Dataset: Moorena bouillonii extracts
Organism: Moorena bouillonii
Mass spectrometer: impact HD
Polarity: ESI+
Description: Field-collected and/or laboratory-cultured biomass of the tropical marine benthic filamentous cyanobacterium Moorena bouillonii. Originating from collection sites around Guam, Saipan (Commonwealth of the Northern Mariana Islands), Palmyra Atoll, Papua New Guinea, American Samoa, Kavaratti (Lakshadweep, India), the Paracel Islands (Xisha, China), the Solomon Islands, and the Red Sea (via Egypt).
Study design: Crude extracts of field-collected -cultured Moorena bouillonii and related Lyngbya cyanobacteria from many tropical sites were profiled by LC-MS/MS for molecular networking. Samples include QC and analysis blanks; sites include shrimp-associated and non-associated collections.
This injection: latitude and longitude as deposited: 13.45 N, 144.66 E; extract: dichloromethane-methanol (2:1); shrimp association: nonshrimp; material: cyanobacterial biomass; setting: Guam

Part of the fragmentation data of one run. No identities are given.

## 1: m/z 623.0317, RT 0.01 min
| m/z | rel. int. |
|---|---|
| 289.932 | 6 |
| 331.945 | 12 |
| 351.952 | 8 |
| 393.964 | 22 |
| 413.971 | 13 |
| 415.967 | 14 |
| 455.983 | 17 |
| 457.980 | 6 |
| 475.990 | 21 |
| 477.987 | 36 |
| 540.004 | 93 |
| 541.008 | 10 |
| 558.015 | 29 |
| 623.032 | 100 |

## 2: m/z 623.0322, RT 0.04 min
| m/z | rel. int. |
|---|---|
| 289.932 | 7 |
| 331.945 | 11 |
| 351.952 | 9 |
| 393.965 | 22 |
| 413.972 | 13 |
| 415.967 | 14 |
| 455.984 | 19 |
| 457.980 | 6 |
| 475.990 | 21 |
| 477.986 | 37 |
| 540.004 | 92 |
| 541.007 | 10 |
| 558.016 | 31 |
| 623.032 | 100 |

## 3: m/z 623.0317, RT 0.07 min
| m/z | rel. int. |
|---|---|
| 289.932 | 6 |
| 331.944 | 12 |
| 351.952 | 8 |
| 393.964 | 21 |
| 413.971 | 13 |
| 415.967 | 14 |
| 455.983 | 18 |
| 457.979 | 5 |
| 475.990 | 21 |
| 477.986 | 36 |
| 540.004 | 89 |
| 541.008 | 10 |
| 558.016 | 30 |
| 623.031 | 100 |

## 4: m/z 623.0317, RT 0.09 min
| m/z | rel. int. |
|---|---|
| 289.931 | 6 |
| 331.945 | 10 |
| 351.953 | 7 |
| 393.964 | 19 |
| 413.971 | 12 |
| 415.967 | 12 |
| 455.983 | 17 |
| 457.980 | 6 |
| 475.990 | 19 |
| 477.986 | 33 |
| 540.004 | 85 |
| 541.006 | 10 |
| 558.015 | 29 |
| 623.031 | 100 |

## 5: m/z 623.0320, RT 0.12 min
| m/z | rel. int. |
|---|---|
| 289.932 | 6 |
| 331.945 | 9 |
| 351.952 | 6 |
| 393.965 | 18 |
| 413.971 | 13 |
| 415.967 | 12 |
| 455.984 | 16 |
| 457.980 | 6 |
| 475.991 | 19 |
| 477.985 | 34 |
| 540.004 | 86 |
| 541.007 | 11 |
| 558.015 | 30 |
| 623.032 | 100 |

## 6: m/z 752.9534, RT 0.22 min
| m/z | rel. int. |
|---|---|
| 130.073 | 7 |
| 158.821 | 7 |
| 176.015 | 8 |
| 180.082 | 100 |
| 181.086 | 23 |
| 191.991 | 22 |
| 206.032 | 10 |
| 218.028 | 18 |
| 234.006 | 13 |
| 236.014 | 7 |
| 245.087 | 10 |
| 603.296 | 7 |
| 749.273 | 7 |
| 750.275 | 9 |

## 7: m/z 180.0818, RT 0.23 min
| m/z | rel. int. |
|---|---|
| 91.024 | 32 |
| 105.041 | 20 |
| 115.027 | 37 |
| 117.043 | 30 |
| 118.039 | 16 |
| 119.046 | 24 |
| 121.039 | 15 |
| 134.072 | 24 |
| 138.042 | 23 |
| 144.058 | 27 |
| 146.037 | 26 |
| 147.045 | 44 |
| 162.070 | 100 |
| 163.041 | 21 |

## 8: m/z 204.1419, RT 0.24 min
| m/z | rel. int. |
|---|---|
| 74.027 | 39 |
| 104.079 | 6 |
| 105.041 | 6 |
| 107.021 | 24 |
| 108.052 | 8 |
| 130.061 | 8 |
| 130.098 | 100 |
| 131.101 | 6 |
| 138.067 | 4 |
| 153.105 | 7 |
| 158.060 | 6 |
| 160.075 | 19 |
| 186.129 | 15 |
| 204.141 | 4 |

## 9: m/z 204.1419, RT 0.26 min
| m/z | rel. int. |
|---|---|
| 74.027 | 22 |
| 79.023 | 8 |
| 83.053 | 4 |
| 84.051 | 4 |
| 105.042 | 13 |
| 107.021 | 100 |
| 108.024 | 4 |
| 130.098 | 52 |
| 131.101 | 3 |
| 134.072 | 5 |
| 153.106 | 5 |
| 160.075 | 6 |
| 186.129 | 5 |

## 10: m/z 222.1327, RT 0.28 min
| m/z | rel. int. |
|---|---|
| 91.024 | 7 |
| 105.042 | 11 |
| 115.027 | 7 |
| 117.043 | 11 |
| 119.047 | 7 |
| 121.039 | 16 |
| 134.072 | 18 |
| 144.058 | 27 |
| 145.042 | 9 |
| 146.037 | 7 |
| 147.045 | 35 |
| 160.054 | 6 |
| 162.070 | 100 |
| 163.073 | 9 |

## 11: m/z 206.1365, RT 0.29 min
| m/z | rel. int. |
|---|---|
| 79.022 | 9 |
| 83.054 | 3 |
| 96.015 | 14 |
| 100.083 | 3 |
| 105.042 | 18 |
| 107.021 | 100 |
| 108.024 | 6 |
| 130.098 | 3 |
| 166.102 | 14 |

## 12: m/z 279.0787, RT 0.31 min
| m/z | rel. int. |
|---|---|
| 92.019 | 30 |
| 105.042 | 8 |
| 108.017 | 65 |
| 122.045 | 10 |
| 124.061 | 100 |
| 125.064 | 7 |
| 155.989 | 42 |
| 162.070 | 40 |
| 186.014 | 27 |
| 204.026 | 54 |
| 213.097 | 20 |
| 261.979 | 13 |
| 277.004 | 20 |
| 279.078 | 10 |
